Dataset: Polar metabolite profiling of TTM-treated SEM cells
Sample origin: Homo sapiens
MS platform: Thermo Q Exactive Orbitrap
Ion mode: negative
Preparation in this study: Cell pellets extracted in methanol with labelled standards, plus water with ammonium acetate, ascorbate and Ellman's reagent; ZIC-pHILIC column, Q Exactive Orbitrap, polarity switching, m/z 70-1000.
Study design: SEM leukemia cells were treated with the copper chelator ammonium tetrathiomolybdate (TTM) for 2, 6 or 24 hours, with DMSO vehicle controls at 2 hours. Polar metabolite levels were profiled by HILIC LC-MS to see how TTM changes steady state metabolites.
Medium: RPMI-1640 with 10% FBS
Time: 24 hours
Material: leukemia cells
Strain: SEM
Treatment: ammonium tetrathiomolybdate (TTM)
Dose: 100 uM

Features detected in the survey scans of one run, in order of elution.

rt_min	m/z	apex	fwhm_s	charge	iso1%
8.46	264.072	1.7e6	24	-	-
8.46	418.995	5.4e5	12	-	-
8.46	146.046	4.9e5	18	-	-
8.48	390.104	6.9e5	20	-	-
8.48	423.077	6.4e5	16	-	-
8.48	375.073	6.0e5	9	-	-
8.48	288.072	5.0e5	9	-	-
8.48	218.067	4.7e5	16	-	-
8.50	162.839	3.0e6	6	-	-
8.50	220.046	2.7e6	20	-	-
8.50	546.956	1.4e6	16	1	44
8.50	163.018	7.7e5	7	-	-
8.50	135.073	7.1e5	10	-	-
8.50	364.068	7.0e5	15	-	-
8.50	436.077	6.7e5	13	-	-
8.50	259.984	6.6e5	10	-	-
8.50	356.083	6.6e5	13	-	-
8.50	465.068	5.8e5	12	-	-
8.50	242.066	5.2e5	15	-	-
8.50	371.082	4.1e5	14	-	-
8.50	285.072	3.8e5	6	-	-
8.50	204.051	3.2e5	7	-	-
8.51	437.074	2.9e6	22	-	-
8.51	160.842	2.6e6	6	-	-
8.51	257.981	2.2e6	9	-	-
8.51	276.987	8.6e5	10	-	-
8.51	283.012	5.6e5	7	-	-
8.51	333.045	5.3e5	12	-	-
8.51	269.030	2.9e5	7	-	-
8.53	351.073	1.7e6	12	-	-
8.53	160.025	1.4e6	23	-	-
8.53	224.019	3.5e5	10	-	-
8.55	131.035	1.4e6	24	-	-
8.57	301.077	1.9e6	9	-	-
8.57	325.023	1.3e6	15	-	-
8.57	188.056	9.6e5	20	-	-
8.57	327.029	8.6e5	23	-	-
8.57	409.079	8.3e5	8	-	-
8.57	221.066	7.6e5	16	-	-
8.57	110.024	6.4e5	50	-	-
8.57	401.093	6.2e5	15	-	-
8.57	163.061	5.6e5	8	-	-
8.59	231.062	3.2e6	13	-	-
8.59	421.010	8.7e5	18	-	-
8.59	242.079	7.3e5	7	-	-
8.59	393.000	6.5e5	21	-	-
8.59	394.079	6.0e5	13	-	-
8.59	222.999	5.7e5	25	-	-
8.59	195.030	4.9e5	28	-	-
8.59	283.264	4.5e5	10	-	-
8.59	122.024	4.4e5	18	-	-
8.59	159.030	3.3e5	13	-	-
8.59	240.051	3.0e5	20	-	-
8.61	252.033	2.0e6	20	-	-
8.61	165.018	8.3e5	15	-	-
8.61	275.013	7.9e5	194	-	-
8.61	123.061	7.6e5	17	-	-
8.61	391.088	6.8e5	15	-	-
8.61	157.087	2.9e5	6	-	-
8.63	311.067	3.4e6	10	1	13
8.63	130.051	1.6e6	21	-	-
8.63	439.148	1.5e6	15	1	24
8.63	429.088	9.8e5	21	-	-
8.63	155.000	9.4e5	14	-	-
8.63	292.072	6.2e5	8	-	-
8.63	317.051	5.9e5	21	-	-
8.63	284.040	5.9e5	8	-	-
8.63	330.075	5.4e5	7	-	-
8.63	101.060	5.0e5	10	-	-
8.63	139.984	5.0e5	22	-	-
8.63	173.009	3.4e5	28	-	-
8.65	138.019	3.3e6	160	-	-
8.65	411.094	2.5e6	26	-	-
8.65	309.082	2.1e6	8	-	-
8.65	152.035	1.5e6	18	-	-
8.65	234.061	1.3e6	14	-	-
8.65	164.983	1.2e6	9	-	-
8.65	421.062	1.2e6	17	-	-
8.65	366.072	1.2e6	17	-	-
8.65	397.079	1.1e6	23	-	-
8.65	293.068	1.0e6	13	-	-
8.65	256.095	9.4e5	15	-	-
8.65	246.061	7.3e5	35	-	-
8.65	101.004	6.6e5	5	-	-
8.65	201.981	5.0e5	55	-	-
8.65	353.017	4.8e5	8	-	-
8.65	381.013	4.8e5	8	-	-
8.65	298.039	4.5e5	15	-	-
8.65	563.045	4.3e5	16	-	-
8.65	406.099	4.3e5	24	-	-
8.65	273.061	4.1e5	8	-	-
8.65	519.100	4.0e5	20	-	-
8.65	118.004	4.0e5	13	-	-
8.65	321.092	3.9e5	7	-	-
8.67	280.028	2.4e6	24	1	32
8.67	171.006	2.0e6	13	-	-
8.67	451.021	2.0e6	15	-	-
8.67	422.143	1.5e6	11	-	-
8.67	318.095	1.5e6	15	-	-
8.67	369.044	8.5e5	14	-	-
8.67	100.040	7.6e5	48	-	-
8.67	108.045	7.1e5	21	-	-
8.67	197.022	6.6e5	10	-	-
8.67	253.036	5.2e5	9	-	-
8.67	173.045	4.9e5	16	-	-
8.67	93.034	4.7e5	38	-	-
8.67	260.992	3.1e5	15	-	-
8.69	99.009	1.4e6	28	-	-
8.69	310.918	8.3e5	17	-	-
8.69	73.029	5.0e5	13	-	-
8.71	339.052	2.6e6	20	-	-
8.71	311.911	1.6e6	15	-	-
8.71	339.101	1.1e6	15	-	-
8.71	371.006	4.7e5	14	-	-
8.71	376.128	4.6e5	17	-	-
8.73	313.023	3.0e6	5	-	-
8.73	187.022	1.5e6	16	-	-
8.73	373.024	9.3e5	20	-	-
8.73	84.770	7.3e5	21	-	-
8.73	743.045	4.5e5	16	-	-
8.73	290.051	3.6e5	20	-	-
8.74	165.096	1.2e6	16	-	-
8.74	249.025	9.9e5	14	-	-
8.74	165.026	9.7e5	13	-	-
8.74	229.958	8.4e5	18	-	-
8.74	439.089	8.4e5	40	-	-
8.74	164.984	8.3e5	20	-	-
8.74	165.055	8.1e5	10	-	-
8.74	259.984	6.0e5	9	-	-
8.74	703.099	4.9e5	23	-	-
8.74	339.034	3.8e5	6	-	-
8.74	344.007	3.8e5	8	-	-
8.74	338.056	3.1e5	15	-	-
8.76	220.082	1.0e6	18	-	-
8.76	172.025	6.7e5	26	-	-
8.76	403.109	6.5e5	18	-	-
8.76	268.017	4.6e5	20	-	-
8.76	87.045	4.2e5	165	-	-
8.76	125.006	3.7e5	22	-	-
8.76	128.010	2.9e5	10	-	-
8.78	253.056	1.3e6	37	-	-
8.78	431.103	1.1e6	24	-	-
8.78	238.065	9.5e5	28	-	-
8.78	143.071	4.4e5	32	-	-
8.78	359.082	3.7e5	13	-	-
8.78	91.731	2.4e5	13	-	-
8.78	110.991	2.1e5	12	-	-
8.80	168.012	1.0e6	16	-	-
8.80	165.064	3.6e5	5	-	-
8.80	192.030	2.9e5	20	-	-
8.82	221.030	1.6e6	22	-	-
8.82	88.040	9.6e5	16	-	-
8.82	171.041	7.0e5	16	-	-
8.82	127.040	6.8e5	32	-	-
8.82	218.924	6.5e5	14	-	-
8.82	260.041	5.5e5	12	-	-
8.82	387.056	4.3e5	13	-	-
8.82	425.093	3.6e5	14	-	-
8.82	339.040	3.3e5	12	-	-
8.82	213.004	2.2e5	9	-	-
8.84	381.084	2.8e6	28	1	13
8.84	192.051	1.1e6	14	-	-
8.84	373.098	9.7e5	20	-	-
8.84	395.063	7.5e5	20	-	-
8.84	322.086	6.6e5	14	-	-
8.84	96.977	6.2e5	21	-	-
8.84	163.061	4.6e5	12	-	-
8.84	335.078	4.1e5	37	-	-
8.84	246.033	3.9e5	14	-	-
8.84	197.022	3.5e5	8	-	-
8.84	427.089	3.2e5	21	-	-
8.84	96.009	3.1e5	17	-	-
8.84	513.107	2.5e5	12	-	-
8.84	394.068	2.3e5	7	-	-
8.86	272.088	2.3e6	58	1	13
8.86	269.013	1.3e6	32	-	-
8.86	267.071	9.8e5	29	-	-
8.86	191.036	8.7e5	28	-	-
8.86	371.062	3.3e5	12	-	-
8.86	353.089	3.1e5	20	-	-
8.86	256.236	2.2e5	10	-	-
8.86	271.009	2.2e5	7	-	-
8.88	197.808	2.0e6	8	-	-
8.88	195.810	1.7e6	6	-	-
8.88	199.805	9.7e5	7	-	-
8.88	296.041	5.8e5	20	-	-
8.88	160.842	5.7e5	6	-	-
8.88	204.051	3.9e5	13	-	-
8.88	166.050	2.5e5	12	-	-
8.90	346.055	1.7e6	16	-	-
8.90	251.077	4.7e5	20	-	-
8.90	186.040	2.5e5	7	-	-
8.92	291.035	2.5e6	29	-	-
8.92	237.003	3.6e5	21	-	-
8.92	625.130	2.8e5	7	-	-
8.92	157.087	2.5e5	30	-	-
8.92	181.991	2.3e5	14	-	-
8.94	170.045	3.1e5	25	-	-
8.94	255.051	2.4e5	9	-	-
8.96	369.084	1.3e6	16	-	-
